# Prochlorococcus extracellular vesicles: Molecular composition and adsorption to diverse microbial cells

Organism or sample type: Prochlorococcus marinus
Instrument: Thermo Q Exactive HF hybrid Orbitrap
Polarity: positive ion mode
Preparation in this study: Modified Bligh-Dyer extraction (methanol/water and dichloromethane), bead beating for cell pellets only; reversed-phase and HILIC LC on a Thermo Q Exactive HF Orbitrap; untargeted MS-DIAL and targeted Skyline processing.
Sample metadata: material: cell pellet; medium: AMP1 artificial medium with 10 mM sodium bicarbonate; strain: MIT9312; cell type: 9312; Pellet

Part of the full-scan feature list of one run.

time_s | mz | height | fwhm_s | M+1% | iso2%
1390 | 133.105 | 1.2e5 | 109 | - | -
1390 | 126.078 | 1.2e5 | 110 | - | -
1390 | 246.888 | 1.1e5 | 10 | - | -
1390 | 177.879 | 8.2e4 | 5 | - | -
1391 | 152.920 | 3.3e5 | 14 | - | -
1391 | 138.919 | 2.0e5 | 10 | - | -
1391 | 276.856 | 1.4e5 | 7 | - | -
1391 | 234.865 | 1.3e5 | 10 | - | -
1391 | 177.973 | 1.2e5 | 9 | - | -
1391 | 286.880 | 1.2e5 | 8 | - | -
1391 | 192.913 | 9.4e4 | 10 | - | -
1392 | 219.930 | 2.2e5 | 22 | - | -
1392 | 142.111 | 2.1e5 | 121 | - | -
1392 | 121.973 | 1.3e5 | 44 | - | -
1393 | 86.061 | 2.5e5 | 126 | - | -
1393 | 179.010 | 1.5e5 | 65 | - | -
1393 | 163.996 | 1.1e5 | 21 | - | -
1393 | 150.001 | 9.6e4 | 74 | - | -
1393 | 154.918 | 9.5e4 | 11 | - | -
1393 | 115.557 | 8.9e4 | 35 | - | -
1394 | 131.118 | 2.9e5 | 125 | - | -
1394 | 179.007 | 2.1e5 | 19 | - | -
1394 | 178.903 | 1.2e5 | 15 | - | -
1394 | 158.154 | 1.1e5 | 109 | - | -
1394 | 102.067 | 5.0e5 | 127 | - | -
1394 | 84.056 | 2.2e5 | 129 | - | -
1394 | 128.118 | 1.7e5 | 8 | - | -
1394 | 164.033 | 1.4e5 | 107 | - | -
1394 | 242.284 | 1.2e5 | 109 | - | -
1394 | 102.075 | 8.1e4 | 10 | - | -
1394 | 234.077 | 6.7e4 | 31 | - | -
1395 | 165.030 | 1.5e5 | 109 | - | -
1395 | 139.978 | 1.0e5 | 16 | - | -
1396 | 137.980 | 5.1e5 | 20 | - | -
1396 | 111.075 | 9.7e4 | 110 | - | -
1397 | 153.958 | 1.7e5 | 19 | - | -
1397 | 81.045 | 7.0e4 | 106 | - | -
1397 | 162.929 | 5.9e4 | 31 | - | -
1397 | 96.958 | 5.5e4 | 56 | - | -
1399 | 137.984 | 4.6e5 | 112 | - | -
1399 | 218.896 | 1.2e5 | 6 | - | -
1405 | 514.791 | 5.6e4 | 15 | - | -
1407 | 112.062 | 6.5e4 | 49 | - | -
1409 | 432.845 | 1.3e5 | 24 | - | -
1409 | 448.819 | 8.7e4 | 19 | - | -
1409 | 276.886 | 7.8e4 | 47 | - | -
1409 | 104.090 | 7.2e4 | 70 | - | -
1409 | 382.848 | 7.0e4 | 31 | - | -
1409 | 440.825 | 5.4e4 | 22 | - | -
1409 | 120.085 | 5.4e4 | 23 | - | -
1410 | 300.901 | 2.1e5 | 34 | 30 | 36
1410 | 366.873 | 1.5e5 | 27 | 25 | 31
1410 | 498.817 | 6.2e4 | 23 | - | -
1410 | 398.873 | 5.5e4 | 22 | - | -
1411 | 165.071 | 3.7e5 | 28 | - | -
1411 | 127.070 | 5.6e4 | 83 | - | -
1412 | 147.113 | 5.5e4 | 104 | - | -
1413 | 88.051 | 1.9e5 | 125 | - | -
1415 | 392.853 | 6.1e4 | 30 | - | -
1415 | 332.901 | 5.8e4 | 25 | - | -
1416 | 176.093 | 4.7e5 | 114 | - | -
1416 | 284.927 | 3.8e5 | 58 | 27 | -
1416 | 416.871 | 1.0e5 | 25 | 31 | -
1416 | 260.909 | 9.6e4 | 24 | - | -
1418 | 384.872 | 9.8e4 | 51 | - | -
1418 | 234.929 | 8.3e4 | 47 | - | -
1419 | 350.899 | 2.0e5 | 37 | - | -
1419 | 286.924 | 1.2e5 | 37 | - | -
1419 | 450.844 | 5.7e4 | 37 | - | -
1419 | 133.061 | 5.5e4 | 56 | - | -
1419 | 352.896 | 5.4e4 | 37 | - | -
1420 | 260.911 | 1.0e5 | 10 | - | -
1423 | 235.963 | 7.6e4 | 48 | - | -
1423 | 244.935 | 1.8e5 | 83 | - | -
1423 | 163.123 | 5.8e4 | 103 | - | -
1426 | 115.095 | 6.8e4 | 105 | - | -
1427 | 223.116 | 3.0e5 | 119 | - | -
1427 | 250.988 | 1.4e5 | 101 | - | -
1427 | 304.922 | 1.1e5 | 84 | - | -
1427 | 288.924 | 8.2e4 | 79 | - | -
1428 | 368.897 | 1.4e5 | 59 | - | -
1428 | 285.961 | 1.1e5 | 55 | - | -
1428 | 369.898 | 6.0e4 | 60 | - | -
1428 | 195.032 | 5.9e4 | 97 | - | -
1429 | 370.894 | 6.3e4 | 54 | - | -
1430 | 220.953 | 8.5e4 | 82 | - | -
1434 | 218.955 | 3.0e5 | 87 | - | -
1435 | 168.946 | 6.3e5 | 4 | - | -
1435 | 318.901 | 3.6e5 | 4 | - | -
1435 | 202.922 | 2.3e5 | 5 | - | -
1435 | 250.892 | 2.2e5 | 4 | - | -
1435 | 252.928 | 2.2e5 | 4 | - | -
1435 | 358.880 | 2.0e5 | 4 | - | -
1435 | 268.893 | 1.3e5 | 4 | - | -
1435 | 260.912 | 1.2e5 | 74 | - | -
1435 | 227.970 | 9.5e4 | 7 | - | -
1435 | 139.073 | 7.9e4 | 59 | - | -
1435 | 252.916 | 7.0e4 | 37 | - | -
1435 | 138.055 | 5.9e4 | 12 | - | -
1435 | 552.813 | 5.9e4 | 7 | - | -
